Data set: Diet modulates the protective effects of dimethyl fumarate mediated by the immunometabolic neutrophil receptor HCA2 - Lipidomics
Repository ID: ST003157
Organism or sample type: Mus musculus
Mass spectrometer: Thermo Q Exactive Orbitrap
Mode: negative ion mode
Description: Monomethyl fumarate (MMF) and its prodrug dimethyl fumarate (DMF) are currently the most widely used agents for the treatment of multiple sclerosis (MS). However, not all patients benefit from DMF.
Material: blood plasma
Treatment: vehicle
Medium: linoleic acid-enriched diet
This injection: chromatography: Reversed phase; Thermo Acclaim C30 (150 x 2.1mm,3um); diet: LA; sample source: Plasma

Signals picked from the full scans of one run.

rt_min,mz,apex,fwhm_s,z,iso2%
15.00,916.637,2.7e5,31,1,-
15.00,1273.270,2.6e5,15,-,-
15.00,1143.640,2.5e5,27,-,-
15.00,1467.913,2.1e5,14,-,-
15.00,1811.295,1.6e5,14,-,-
15.00,681.580,1.6e5,38,-,-
15.00,1933.274,1.3e5,21,-,-
15.06,800.618,6.5e5,27,1,-
15.06,996.615,6.0e5,32,-,-
15.06,624.594,2.8e5,14,-,-
15.06,774.547,1.9e5,11,-,-
15.06,2014.251,8.1e4,17,-,-
15.12,886.654,7.0e5,27,1,15
15.12,1279.826,6.2e5,10,1,-
15.12,1644.339,6.1e5,10,1,-
15.12,902.611,5.4e5,17,1,-
15.12,1713.328,4.8e5,10,-,-
15.12,769.624,4.1e5,13,-,-
15.12,774.602,3.9e5,17,1,-
15.12,1781.316,3.9e5,21,1,-
15.12,1849.299,3.3e5,10,-,-
15.12,1064.602,3.2e5,31,1,-
15.12,970.599,2.7e5,14,-,-
15.12,1647.295,2.6e5,17,1,58
15.12,1916.284,2.5e5,13,-,-
15.12,1715.286,2.2e5,14,1,-
15.12,1985.275,1.8e5,16,-,-
15.12,984.626,1.8e5,34,-,-
15.12,1052.612,1.8e5,36,-,-
15.12,1783.272,1.8e5,20,1,-
15.12,831.744,1.7e5,16,-,-
15.12,1038.585,1.5e5,16,-,-
15.12,1852.264,1.3e5,13,1,-
15.12,2052.259,1.3e5,13,1,63
15.12,892.646,1.1e5,19,-,-
15.12,1188.586,1.1e5,22,-,-
15.17,876.681,1.0e6,13,1,-
15.17,1103.611,9.9e5,16,1,-
15.17,848.580,7.4e5,16,1,-
15.17,1171.598,6.0e5,19,1,19
15.17,1239.584,4.1e5,16,1,-
15.17,916.568,3.9e5,13,1,-
15.17,680.621,3.6e5,16,-,-
15.17,1755.300,3.4e5,13,-,-
15.17,1687.314,3.2e5,13,-,-
15.17,1307.572,3.0e5,22,1,-
15.17,821.632,2.9e5,13,1,38
15.17,863.687,2.6e5,13,-,-
15.17,913.668,2.4e5,13,-,-
15.17,822.565,2.4e5,16,-,-
15.17,944.668,2.3e5,13,-,-
15.17,889.620,2.0e5,13,-,-
15.17,1822.285,1.9e5,13,-,-
15.17,957.606,1.7e5,16,1,-
15.17,1117.627,1.7e5,10,-,-
15.17,1049.639,1.6e5,16,-,-
15.17,1959.258,1.6e5,13,-,-
15.17,1120.599,1.6e5,19,-,-
15.17,1891.281,1.6e5,30,1,-
15.17,1025.595,1.5e5,19,1,-
15.17,1052.544,1.4e5,21,1,-
15.17,981.655,1.4e5,10,-,-
15.17,1093.581,1.4e5,15,-,-
15.17,2026.249,1.4e5,10,1,-
15.17,1919.248,1.3e5,16,1,-
15.17,1253.601,1.3e5,18,-,-
15.17,1185.614,1.2e5,21,-,-
15.17,1161.570,8.8e4,18,-,-
15.23,804.577,3.0e5,27,1,-
15.23,1375.559,1.4e5,21,-,-
15.23,1443.548,1.1e5,18,1,-
15.23,2189.233,7.5e4,16,-,-
15.23,1188.518,5.9e4,29,-,-
15.29,644.600,9.6e5,12,1,25
15.29,868.690,7.6e5,12,1,-
15.29,936.674,7.0e5,15,1,16
15.29,938.608,3.6e5,9,1,-
15.29,1710.326,3.1e5,9,-,-
15.29,896.682,2.9e5,12,1,-
15.29,972.571,2.8e5,9,1,40
15.29,707.596,2.6e5,12,-,-
15.29,997.619,2.5e5,29,-,-
15.29,1004.663,2.4e5,12,1,-
15.29,734.632,2.3e5,12,-,-
15.29,931.703,2.3e5,12,1,-
15.29,680.577,2.1e5,12,-,-
15.29,912.634,2.0e5,26,1,-
15.29,1126.624,2.0e5,12,-,-
15.29,966.689,1.9e5,12,-,-
15.29,838.597,1.9e5,12,-,-
15.29,855.593,1.7e5,22,-,-
15.29,1982.274,1.5e5,9,1,-
15.29,980.622,1.4e5,12,-,-
15.29,826.562,1.2e5,65,-,-
15.29,855.608,1.0e5,12,-,-
15.29,1194.612,9.7e4,12,-,-
15.33,883.693,4.8e5,21,1,24
15.33,1058.636,4.2e5,12,1,-
15.33,772.588,3.4e5,18,1,-
15.33,1239.832,3.4e5,11,1,29
15.33,802.563,2.1e5,125,-,-
15.33,1132.589,2.0e5,27,1,-
15.33,1193.828,1.8e5,11,-,-
15.33,1200.576,1.6e5,24,1,-
15.33,734.499,1.1e5,88,-,-
15.33,951.681,9.0e4,18,-,-
15.33,900.600,8.6e4,70,-,-
15.33,768.557,8.5e4,22,-,-
15.33,1048.608,7.1e4,15,-,-
15.33,1511.531,6.8e4,18,-,-
15.33,784.622,6.4e4,15,-,-
15.38,776.563,1.6e5,11,-,-
15.38,994.730,1.4e5,11,1,-
15.38,1268.563,1.2e5,24,1,-
15.38,1336.550,8.5e4,21,-,-
15.43,920.677,1.2e5,14,1,-
15.47,964.634,7.2e5,12,1,16
15.47,1076.837,5.0e5,12,1,28
15.47,664.591,3.6e5,12,-,-
15.47,842.675,3.3e5,12,1,-
15.47,824.582,2.8e5,11,1,-
15.47,942.638,2.4e5,12,1,-
15.47,1032.620,2.3e5,12,1,-
15.47,618.585,2.2e5,12,1,-
15.47,910.599,1.7e5,12,-,-
15.47,892.568,1.6e5,11,-,-
15.47,960.556,1.3e5,11,-,-
15.47,1168.596,7.7e4,12,-,-
15.47,1067.778,6.9e4,11,-,-
15.47,826.675,6.6e4,14,-,-
15.47,1096.531,6.2e4,12,-,-
15.47,906.689,5.7e4,12,-,-
15.47,794.608,5.4e4,11,-,-
15.47,1350.572,4.7e4,20,-,-
15.51,814.680,9.7e5,19,1,14
15.51,910.658,5.5e5,14,1,-
15.51,750.547,3.4e5,12,1,-
15.51,968.714,2.4e5,12,1,-
15.51,620.600,1.5e5,14,-,-
15.51,978.647,1.3e5,14,1,-
15.51,851.659,1.1e5,11,1,-
15.51,768.594,9.3e4,11,-,-
15.51,1046.634,8.0e4,14,-,-
15.51,880.691,5.9e4,11,-,-
15.51,1120.530,5.5e4,14,-,-
15.56,894.662,3.0e5,22,1,-
15.56,866.630,9.9e4,16,1,-
15.56,857.611,9.3e4,30,-,-
15.56,904.713,8.8e4,13,-,-
15.56,662.611,8.4e4,11,-,-
15.56,1347.606,8.2e4,31,1,60
15.56,1415.594,7.5e4,33,1,-
15.56,1255.572,7.2e4,13,-,-
15.56,668.622,6.2e4,19,-,-
15.56,1214.600,6.2e4,22,-,-
15.56,1673.529,4.7e4,19,-,-
15.56,1147.618,4.6e4,12,-,-
15.56,1944.309,4.6e4,10,-,-
15.56,902.707,4.2e4,12,1,-
15.56,1105.666,4.2e4,12,-,-
15.56,1875.316,4.0e4,10,-,-
15.56,1145.655,3.9e4,26,-,-
15.62,927.678,8.1e5,17,1,25
15.62,995.665,4.6e5,17,1,18
15.62,799.668,3.8e5,17,1,20
15.62,1131.640,2.8e5,17,1,-
15.62,1198.619,2.7e5,17,1,-
15.62,1333.590,2.7e5,19,1,57
15.62,840.615,2.7e5,17,1,-
15.62,1266.606,2.2e5,17,1,-
15.62,1401.577,2.0e5,19,-,-
15.62,814.600,1.9e5,14,1,-
15.62,1469.566,1.5e5,17,1,68
15.62,666.606,1.2e5,9,1,-
15.62,1537.553,1.1e5,19,1,68
15.62,1187.585,8.2e4,20,-,-
15.62,1323.560,7.5e4,17,-,-
15.62,908.603,7.0e4,9,-,-
15.62,1189.592,6.5e4,19,-,-
15.62,1483.579,6.5e4,32,1,-
15.62,1213.646,6.0e4,13,-,-
15.62,742.578,5.6e4,14,-,-
15.62,1459.532,5.5e4,17,-,-
15.62,962.650,5.4e4,14,-,-
15.62,1173.657,4.8e4,14,-,-
15.62,1283.594,4.4e4,27,1,-
15.62,987.635,4.3e4,13,-,-
15.62,1327.575,4.3e4,9,-,-
15.62,1123.612,4.1e4,10,-,-
15.62,1281.629,3.9e4,19,-,-
15.65,1063.653,3.6e5,19,1,-
15.65,1403.589,1.2e5,19,-,-
15.65,1605.541,6.2e4,24,-,-
15.65,1551.568,6.1e4,23,1,-
15.65,1161.738,5.6e4,22,-,-
15.65,938.649,5.2e4,19,-,-
15.65,1325.566,5.2e4,24,-,-
15.65,1079.633,4.8e4,17,-,-
15.65,802.486,4.2e4,29,-,-
15.65,1191.600,4.1e4,10,-,-
